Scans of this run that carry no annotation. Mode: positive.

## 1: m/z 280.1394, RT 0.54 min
strong (>30%): 120.0176 93.0123 121.0242 122.0322
medium (5-30%): 94.0180 67.0150 69.0198 53.0275 66.0080 95.0286 108.0186 119.0105 95.0378 148.0326

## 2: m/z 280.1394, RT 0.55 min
strong (>30%): 120.0185 93.0135 69.0184 121.0259 94.0204 119.0105
medium (5-30%): 148.0315 123.0396 67.0150 122.0333 53.0287 110.0451 68.0219 66.0080

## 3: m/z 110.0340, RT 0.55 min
strong (>30%): 52.0177 53.0111 53.0379 55.9341 62.0128
medium (5-30%): 76.0214

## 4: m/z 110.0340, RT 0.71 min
strong (>30%): 55.9234
medium (5-30%): 53.0024

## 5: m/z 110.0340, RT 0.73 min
strong (>30%): 55.9336
medium (5-30%): 67.9353 51.9375 51.0219 66.0306
weak (<5%): 55.0050

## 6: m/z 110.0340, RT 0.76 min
strong (>30%): 55.9337 76.0155
medium (5-30%): 71.9248 54.0338 70.9397

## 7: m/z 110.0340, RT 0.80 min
strong (>30%): 55.9340
medium (5-30%): 53.9957 69.9428 62.0139
weak (<5%): 67.9408

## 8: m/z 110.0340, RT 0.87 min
strong (>30%): 55.9230 50.0021 52.0155
medium (5-30%): 53.0268 53.0049 60.9948 50.9994 80.0338
weak (<5%): 52.9938

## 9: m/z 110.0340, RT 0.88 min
strong (>30%): 55.9225
medium (5-30%): 54.0098 52.9999 84.9860 55.0144 52.9301 53.9854 71.9095

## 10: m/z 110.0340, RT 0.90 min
strong (>30%): 55.9241
medium (5-30%): 53.0011 55.0183 56.0011 64.0073 54.0316 75.9973 51.9292 53.0274 74.9924 56.9233
weak (<5%): 57.9758

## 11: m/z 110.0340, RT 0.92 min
strong (>30%): 55.9224 53.0021 53.9876
medium (5-30%): 67.9202 54.0231 51.0112 81.9188 57.9208

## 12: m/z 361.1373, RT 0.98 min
strong (>30%): 154.0413 181.0472
medium (5-30%): 127.0337 69.0224 155.0428 57.0238 85.0141 153.0330 97.0116 81.0194 103.0366 179.0310 117.0371
weak (<5%): 53.0293

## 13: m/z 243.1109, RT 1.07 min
strong (>30%): 115.0747 154.0920 127.0773 128.0754 181.1063 77.0522
medium (5-30%): 141.0829 113.0607 116.0775 182.1111 63.0344 140.0759 114.0650 65.0470

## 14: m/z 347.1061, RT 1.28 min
strong (>30%): 89.0242 130.0475 181.0497 185.0364 208.0639 98.9565 108.0616 92.9822 59.0411 128.0379 144.0226 55.0074 201.0300 170.0786

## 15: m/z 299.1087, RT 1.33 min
strong (>30%): 91.0307 84.9720 115.0176 56.9298
medium (5-30%): 116.0151 154.0237 77.0169 124.9524 211.0307 95.9285 94.9313 55.0383 131.0254 78.0210

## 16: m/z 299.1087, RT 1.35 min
strong (>30%): 91.0285 53.0242 184.0530 130.0267
medium (5-30%): 65.0214 135.0539 108.0537 131.0465 67.0013 125.9244 51.0100 92.0351 140.0121 55.9191

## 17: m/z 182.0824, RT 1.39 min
strong (>30%): 77.0386 51.0225 101.0358 127.0528 63.0216
medium (5-30%): 78.0451 126.0442 75.0230 74.0148 128.0490 88.0289 139.0443 50.0158 113.0357

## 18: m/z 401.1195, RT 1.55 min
strong (>30%): 56.9634
medium (5-30%): 81.0003 100.9902 91.0517 81.0428 216.1363 92.0477 51.9375 77.0360 130.0628 258.0697 137.0060 237.8724 96.0781

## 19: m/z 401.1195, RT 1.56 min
strong (>30%): 56.9629 81.0009 175.9803 77.0373 173.0967 132.0362 108.8605 78.9825 124.9888 244.0771
medium (5-30%): 205.0826 86.9707 251.1045 143.0727

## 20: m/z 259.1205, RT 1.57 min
strong (>30%): 127.0516 128.0488 154.0616 77.0373 91.0524
medium (5-30%): 192.0630 179.0615 101.0396 75.0207 65.0375 140.0473 153.0560 78.0427 115.0501

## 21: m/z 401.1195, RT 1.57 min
strong (>30%): 86.9725 210.0836 81.0300 68.0457 100.9895 130.0647 225.1066 327.9021 115.0508 397.1722 104.0489 119.0804 197.0656 207.0794

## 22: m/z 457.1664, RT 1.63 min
strong (>30%): 169.0734 103.0519 105.0745 86.9967 77.0374 136.0551 113.0165 171.0623 99.0258 92.0476 134.0737 171.0974 209.9828 133.0329

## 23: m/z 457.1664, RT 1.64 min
strong (>30%): 109.0039 67.0455 209.0675 80.0390 195.0641 146.0425 310.0944 81.0556 79.0480 174.0663 154.0385 276.0595
medium (5-30%): 159.0065 119.0678

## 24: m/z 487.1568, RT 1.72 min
strong (>30%): 56.9649 124.9903 130.0618 233.0262
medium (5-30%): 100.9904 82.0633 275.1404 237.0791 78.9888 80.9961 98.9772 135.0726 99.0267 193.0807

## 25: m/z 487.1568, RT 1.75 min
strong (>30%): 56.9639 55.0532 264.1432 464.7995 98.9733 115.0510 387.8261 96.0553 135.0808 283.0802 81.0673 124.9914
medium (5-30%): 162.0721 164.0842

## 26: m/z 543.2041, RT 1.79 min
strong (>30%): 131.0818 82.0664 195.0764 158.0529 144.0828
medium (5-30%): 105.0673 140.0648 151.1104 141.0661 214.1566 317.1222 81.0648 229.1433 289.1063

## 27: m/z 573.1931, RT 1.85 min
strong (>30%): 124.9896 100.9893 318.2040 98.9751 143.0008 208.0932 83.0534
medium (5-30%): 125.9951 96.0754 57.0328 331.1655 103.0038 248.1135 373.1415

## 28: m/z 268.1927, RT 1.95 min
strong (>30%): 167.0546 168.0634 91.0443 118.0519 128.0470 107.0493 77.0313
medium (5-30%): 66.0400 80.0420 65.0297 169.0676 166.0478 154.0442 117.0448

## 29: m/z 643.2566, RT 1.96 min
strong (>30%): 195.0661 281.0979 304.1112 196.0623 214.0750 109.0234 127.0327
medium (5-30%): 79.0511 213.0600 109.0489 255.0754 69.0349 299.1152 187.1122

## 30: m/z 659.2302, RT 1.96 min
strong (>30%): 124.9890 142.9978 229.0380 211.0326 190.0899 93.0656
medium (5-30%): 161.0754 169.0128 265.1726 216.0735 98.9717 57.0694 125.9958 335.1451

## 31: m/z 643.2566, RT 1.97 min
strong (>30%): 195.0611 69.0296 213.0695 299.1076 263.0824
medium (5-30%): 207.9531 82.9992 281.0966 182.1136 110.0079 186.1062 153.0335 291.1948 243.0850

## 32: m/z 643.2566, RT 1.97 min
strong (>30%): 195.0618 281.0914 69.0338 124.0326
medium (5-30%): 367.1215 129.0060 171.0598 110.0246 213.0607 70.0375 171.0960 269.0045 59.0479 221.1090

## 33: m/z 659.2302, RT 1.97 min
strong (>30%): 124.9869 142.9993
medium (5-30%): 229.0436 382.1115 109.0429 393.1595 100.9926 306.1174

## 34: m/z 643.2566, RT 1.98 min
strong (>30%): 195.0672 281.0969 200.0914 127.0304 130.0397 213.0802 367.1330
medium (5-30%): 109.0634 211.1162 195.2480 109.0159
weak (<5%): 299.0963

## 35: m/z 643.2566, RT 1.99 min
strong (>30%): 281.0650 195.0384 127.0210 381.7935 130.0284 585.2565 183.0597 181.0731 282.0709 300.0754 219.0614 83.0377
medium (5-30%): 237.1076 109.0144

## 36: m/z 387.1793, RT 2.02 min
strong (>30%): 105.0586 77.0298 79.0452
medium (5-30%): 103.0427 91.0452 106.0592 78.0331 51.0164
weak (<5%): 65.0313 104.0470 85.0220 80.0478 69.0240 83.0380

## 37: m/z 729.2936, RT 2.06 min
strong (>30%): 195.0397 281.0658
medium (5-30%): 213.0497 282.0707 367.0882 127.0201 283.0689 169.0580 106.0720 196.0424 69.0274 132.0215 385.0938 173.9697

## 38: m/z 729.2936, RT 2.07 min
strong (>30%): 195.0405 281.0690 213.0491
medium (5-30%): 196.0416 109.0129 367.0939 385.1003 453.1164 597.0388 368.1063 129.0252
weak (<5%): 87.0358 299.0785 367.1226

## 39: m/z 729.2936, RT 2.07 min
strong (>30%): 281.0666 195.0423
medium (5-30%): 213.0477 299.0803 109.0146 367.0909 282.0740 200.1208 110.0116 300.0732 454.1167 83.0755 55.0461 251.1363

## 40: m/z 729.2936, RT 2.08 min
strong (>30%): 281.0653 195.0402
medium (5-30%): 367.0894 282.0651 127.0205 196.0352 109.0104 69.0236 213.0487 181.0257 695.9709 254.0910
weak (<5%): 453.1094 280.0241

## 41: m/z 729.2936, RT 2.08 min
strong (>30%): 281.0668 195.0418 299.0725
medium (5-30%): 196.0470 69.0261 367.0886 312.1184 109.0094 300.0725 514.1271 290.1170 453.1213 213.0478 385.0962

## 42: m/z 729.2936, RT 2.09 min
strong (>30%): 195.0370 281.0688 213.0466
medium (5-30%): 299.0708 196.0421 367.0944 283.0768 266.1463 265.1467 215.0461 368.0937 109.0135 214.0579 225.0693

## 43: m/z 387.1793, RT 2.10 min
strong (>30%): 105.0586 79.0459 77.0298 103.0423
medium (5-30%): 91.0429 106.0624
weak (<5%): 51.0169 80.0470 78.0324 53.0317 65.0291 93.0587 104.0458 105.0950

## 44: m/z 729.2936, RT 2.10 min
strong (>30%): 281.0696 195.0378
medium (5-30%): 329.7932 207.0715 213.0485 184.0367 300.1231 367.0970 199.1077 109.0168 127.0245 193.0699 198.0694 282.0668

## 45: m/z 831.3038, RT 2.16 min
strong (>30%): 253.0733 256.0099 128.9663 229.0139 401.2006 142.9830 407.0997 349.1612 211.0146 65.0315
medium (5-30%): 393.1178 187.0042 720.2399 160.0561

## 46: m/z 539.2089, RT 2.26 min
strong (>30%): 166.0641 112.0705 198.0232 71.0583 122.0689 195.0662 159.1083
medium (5-30%): 379.2242 208.0937 350.1693 147.0618 226.0880 146.0577 86.0549

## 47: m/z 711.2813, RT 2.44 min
strong (>30%): 195.0607 281.0942
medium (5-30%): 282.0999 196.0634 52.9967 135.1133 140.0377 69.0724 368.1446 126.0534 118.0865 195.0851 151.1086 205.0912

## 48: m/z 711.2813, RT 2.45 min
strong (>30%): 195.0591 281.0967
medium (5-30%): 196.0618 367.1360 57.0699 282.1016 340.1514 541.7993 167.0633 277.1284 89.0566 69.0358 109.0217 134.0624

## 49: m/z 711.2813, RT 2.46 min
strong (>30%): 194.9818 280.9848 366.9830
medium (5-30%): 55.0306 281.9828 187.0752 130.0096 164.0200 220.0089 165.0267 367.9849 169.0071 165.0141 357.1002

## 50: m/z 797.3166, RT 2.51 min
strong (>30%): 281.0966 195.0600 367.1329
medium (5-30%): 453.1615 282.0974 514.1880 581.1825 454.1701 368.1416
weak (<5%): 198.1239 211.1013 85.0621 196.0659 323.2166

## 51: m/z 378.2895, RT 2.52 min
strong (>30%): 167.0716 184.0982
medium (5-30%): 168.0787 55.0539 107.0599 93.0557 119.0595 195.0891 92.0467 183.0884 169.0829 108.0656 81.0566 80.0474

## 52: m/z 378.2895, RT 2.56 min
strong (>30%): 167.1030 168.1103 184.1311 107.0789 55.0627 93.0729
medium (5-30%): 65.0511 185.1343 117.0696 118.0743 119.0826 108.0868 183.1254 128.0673

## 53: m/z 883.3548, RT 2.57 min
strong (>30%): 281.1460 195.0948 367.1977
medium (5-30%): 282.1502 453.2499 368.1975 539.2998
weak (<5%): 196.0983 197.1091 283.1564 540.3126 638.4225 484.3695 127.0571

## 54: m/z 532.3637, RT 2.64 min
strong (>30%): 331.1777 304.1532
medium (5-30%): 330.1698 332.1801 303.1454 305.1536 107.0586 317.1646 212.1063 133.0721 69.0675 210.1123 261.1373 419.2263

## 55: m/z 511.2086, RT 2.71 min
strong (>30%): 57.0635 55.0472
medium (5-30%): 70.0570 71.0787 95.0734 88.0641 84.0427 134.0313 57.0244 116.0313 294.0671 109.0518 83.0756 109.0888

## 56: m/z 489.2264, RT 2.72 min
strong (>30%): 105.0695
medium (5-30%): 77.0375 79.0545 103.0524 91.0529 106.0724
weak (<5%): 119.0490 65.0381 93.0698 80.0570 55.0531 110.0587 383.9617 92.0542

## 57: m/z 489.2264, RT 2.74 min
strong (>30%): 105.0683
medium (5-30%): 79.0535 77.0379 91.0527 103.0534 106.0716 119.0501
weak (<5%): 93.0689 67.0533 83.0465 65.0361 92.0571 80.0545 128.0503

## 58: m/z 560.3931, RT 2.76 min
strong (>30%): 331.1763 304.1545 333.1902 332.1810
medium (5-30%): 303.1492 417.2862 305.1571 151.1101 330.1681 289.1354 334.1960 91.0542 133.0759 360.2016

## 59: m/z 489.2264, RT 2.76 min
strong (>30%): 105.0693
medium (5-30%): 77.0384 79.0534 91.0525 106.0734
weak (<5%): 119.0486 103.0531 57.0308 107.0751 93.0553 104.0609 81.0327 93.0670 120.0512

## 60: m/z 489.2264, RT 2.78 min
strong (>30%): 105.0687
medium (5-30%): 91.0531 79.0520 77.0374 119.0464 103.0520
weak (<5%): 106.0728 83.0466 104.0469 93.0713 158.0927 315.0759 183.0915 224.0322

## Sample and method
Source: Antarctic bacteria
MS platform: Agilent QTOF
Preparation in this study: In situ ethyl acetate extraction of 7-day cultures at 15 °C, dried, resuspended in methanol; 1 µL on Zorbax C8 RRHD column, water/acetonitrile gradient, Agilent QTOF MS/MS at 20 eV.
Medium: M2
Data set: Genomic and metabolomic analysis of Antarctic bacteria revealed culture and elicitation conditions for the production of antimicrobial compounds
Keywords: Metabolome, Antarctic, Bacteria
Accession: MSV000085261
